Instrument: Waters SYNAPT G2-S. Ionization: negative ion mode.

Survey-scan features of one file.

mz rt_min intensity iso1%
794.557 8.22 6.1e2 -
748.226 8.22 3.6e2 -
760.555 8.22 3.3e2 -
945.495 8.22 2.5e2 -
617.271 8.24 7.5e2 -
469.254 8.24 6.3e2 -
435.204 8.24 5.9e2 -
268.868 8.24 5.7e2 -
311.222 8.24 5.5e2 -
656.319 8.24 5.3e2 -
410.860 8.24 4.4e2 -
806.492 8.24 4.1e2 -
618.283 8.24 4.0e2 -
715.332 8.24 3.4e2 -
730.571 8.27 1.0e3 -
873.563 8.27 5.3e2 -
752.554 8.27 4.9e2 -
725.349 8.27 4.5e2 -
638.264 8.27 4.4e2 -
568.358 8.27 3.5e2 -
478.847 8.27 2.6e2 -
836.526 8.28 9.9e2 -
192.584 8.28 8.9e2 -
524.302 8.28 6.9e2 -
661.256 8.28 4.9e2 -
931.515 8.28 4.5e2 -
1026.462 8.28 4.0e2 -
514.283 8.28 3.6e2 -
613.332 8.28 3.1e2 -
881.607 8.28 2.9e2 -
685.353 8.30 4.8e2 -
807.594 8.30 4.8e2 -
929.539 8.30 4.1e2 -
552.270 8.30 3.8e2 -
863.559 8.30 3.8e2 -
950.530 8.30 3.1e2 -
619.213 8.30 3.1e2 -
206.898 8.32 1.1e3 -
840.213 8.32 5.0e2 -
481.308 8.32 4.2e2 -
407.154 8.34 1.3e3 31
660.254 8.34 1.2e3 -
705.242 8.34 6.2e2 -
421.169 8.34 5.8e2 -
874.499 8.34 5.7e2 84
599.188 8.34 4.8e2 -
608.318 8.34 4.7e2 -
773.583 8.34 4.4e2 -
924.506 8.34 3.7e2 -
508.339 8.34 3.4e2 -
832.512 8.35 1.1e3 -
528.275 8.35 5.4e2 -
261.150 8.35 5.2e2 -
634.235 8.35 4.9e2 -
387.169 8.35 4.5e2 -
247.136 8.35 3.8e2 -
755.365 8.35 3.1e2 -
185.576 8.37 8.4e2 -
751.363 8.37 8.3e2 -
248.582 8.37 4.9e2 -
523.231 8.37 4.8e2 -
638.256 8.37 4.1e2 -
788.539 8.37 3.0e2 -
777.536 8.39 4.6e2 -
199.592 8.39 4.1e2 -
702.223 8.39 3.6e2 -
736.522 8.39 3.6e2 -
666.207 8.39 3.4e2 -
342.872 8.40 1.0e3 -
845.674 8.40 1.0e3 55
664.282 8.40 4.7e2 -
674.294 8.40 4.7e2 -
310.930 8.40 4.3e2 -
642.201 8.40 4.0e2 -
754.572 8.40 3.9e2 -
665.197 8.40 2.8e2 -
853.575 8.42 1.2e3 -
632.316 8.42 7.2e2 -
850.482 8.42 6.0e2 -
785.369 8.42 5.2e2 -
680.240 8.42 3.6e2 -
780.569 8.45 9.5e2 -
467.240 8.45 6.5e2 -
200.881 8.45 5.7e2 -
160.935 8.45 5.1e2 -
843.581 8.45 4.4e2 -
451.265 8.47 5.2e2 -
386.175 8.47 5.0e2 -
510.284 8.47 3.6e2 -
540.329 8.48 1.0e3 -
516.273 8.48 6.8e2 -
530.317 8.48 6.8e2 -
602.202 8.48 6.5e2 -
728.240 8.48 5.8e2 -
558.234 8.48 5.6e2 -
526.256 8.48 5.3e2 -
765.347 8.48 4.8e2 -
928.528 8.48 4.8e2 -
100.926 8.48 4.7e2 -
540.272 8.50 6.6e2 -
874.560 8.50 6.2e2 -
481.307 8.50 5.3e2 -
881.431 8.50 5.2e2 -
634.331 8.50 5.0e2 -
729.559 8.50 4.1e2 -
276.172 8.50 3.4e2 -
631.308 8.52 1.3e3 -
687.274 8.52 9.0e2 -
536.256 8.52 3.9e2 -
839.380 8.52 3.6e2 -
568.362 8.52 3.4e2 -
845.680 8.54 1.1e3 -
815.380 8.54 9.7e2 -
926.501 8.54 8.3e2 -
635.276 8.54 8.1e2 -
674.293 8.54 5.9e2 -
846.547 8.54 5.5e2 -
553.276 8.55 6.3e2 -
673.322 8.55 6.0e2 -
741.524 8.55 5.3e2 -
481.256 8.57 7.8e2 -
944.494 8.57 6.1e2 -
875.556 8.57 5.5e2 -
538.313 8.59 7.8e2 -
193.081 8.59 7.0e2 -
100.934 8.59 6.1e2 -
1022.521 8.59 5.6e2 -
464.278 8.59 5.2e2 -
288.619 8.60 1.3e3 -
256.846 8.63 1.0e3 -
453.281 8.63 6.5e2 -
739.509 8.63 5.9e2 -
798.375 8.63 5.6e2 -
439.246 8.65 1.2e3 -
586.313 8.65 8.0e2 -
645.303 8.65 7.0e2 -
1089.508 8.65 6.9e2 -
199.592 8.65 4.9e2 -
277.184 8.67 1.3e3 -
114.934 8.67 1.1e3 -
837.545 8.67 6.3e2 -
790.496 8.67 5.6e2 -
639.273 8.67 4.7e2 -
233.154 8.68 8.0e2 -
714.550 8.68 7.0e2 -
612.253 8.68 6.7e2 -
777.601 8.68 6.3e2 -
619.213 8.68 5.5e2 -
850.499 8.68 5.1e2 -
751.528 8.70 1.3e3 -
728.556 8.70 9.5e2 -
797.370 8.70 7.7e2 -
773.584 8.70 6.3e2 -
846.433 8.70 4.4e2 -
316.947 8.70 4.4e2 -
899.506 8.72 9.7e2 -
903.521 8.72 8.5e2 -
873.561 8.72 8.3e2 -
752.550 8.72 7.6e2 -
804.627 8.72 5.9e2 -
642.205 8.72 5.9e2 -
827.393 8.72 4.9e2 -
943.498 8.72 4.9e2 -
567.248 8.72 4.7e2 -
618.210 8.74 1.3e3 -
685.318 8.74 1.0e3 -
565.333 8.74 9.5e2 -
870.544 8.74 8.4e2 -
305.246 8.74 7.9e2 -
772.228 8.74 5.8e2 -
844.588 8.74 4.9e2 -
451.245 8.74 4.8e2 -
796.538 8.74 4.2e2 -
807.587 8.75 1.2e3 -
695.318 8.75 6.0e2 -
729.345 8.77 1.1e3 -
624.423 8.77 1.0e3 -
541.257 8.77 9.3e2 -
657.321 8.77 9.2e2 -
818.529 8.77 8.8e2 -
814.498 8.77 7.9e2 -
924.504 8.77 6.4e2 -
867.445 8.77 6.0e2 -
891.466 8.77 5.1e2 -
851.559 8.79 1.2e3 -
507.271 8.79 1.1e3 -
523.245 8.79 7.2e2 -
307.194 8.79 6.9e2 -
511.267 8.79 6.8e2 -
892.471 8.79 6.5e2 -
1023.534 8.79 6.5e2 -
926.515 8.82 1.4e3 84
743.360 8.82 1.3e3 -
518.286 8.82 9.4e2 -
118.927 8.82 8.7e2 -
554.286 8.82 7.7e2 -
876.568 8.82 6.8e2 -
708.180 8.82 6.8e2 -
894.544 8.82 6.3e2 -
806.494 8.82 5.9e2 -
